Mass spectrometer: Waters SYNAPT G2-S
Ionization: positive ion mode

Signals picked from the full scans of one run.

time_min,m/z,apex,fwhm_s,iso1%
3.45,176.106,3.5e2,7,-
3.45,367.055,3.4e2,4,-
3.45,213.111,3.3e2,4,-
3.47,206.019,1.0e3,5,-
3.47,221.993,6.6e2,6,-
3.47,357.081,6.1e2,8,-
3.47,285.119,5.6e2,16,-
3.48,372.237,1.6e3,16,24
3.48,263.138,1.4e3,18,19
3.48,224.089,8.2e2,7,-
3.48,423.197,6.5e2,26,43
3.48,207.113,5.9e2,9,-
3.48,267.120,4.2e2,13,-
3.48,368.170,3.6e2,6,-
3.50,182.067,1.6e3,6,-
3.50,299.108,4.6e2,14,-
3.50,445.112,4.5e2,6,-
3.50,120.081,3.9e2,17,-
3.50,230.139,3.9e2,14,-
3.50,707.129,3.6e2,24,-
3.50,315.084,3.4e2,11,-
3.53,302.195,9.2e2,8,-
3.53,762.217,6.6e2,31,-
3.53,154.072,5.3e2,6,-
3.53,331.134,4.7e2,15,-
3.53,238.106,4.5e2,8,-
3.53,297.167,3.7e2,8,-
3.53,281.088,3.7e2,13,-
3.53,200.128,3.5e2,5,-
3.55,210.110,1.5e3,7,14
3.55,459.474,1.5e3,33,-
3.55,326.145,1.1e3,6,-
3.55,180.101,8.6e2,7,-
3.55,142.123,8.0e2,4,-
3.55,779.149,7.7e2,13,58
3.55,439.170,7.7e2,20,-
3.55,209.128,6.8e2,9,-
3.55,326.375,6.1e2,7,-
3.55,401.121,5.4e2,8,-
3.55,266.138,5.3e2,9,-
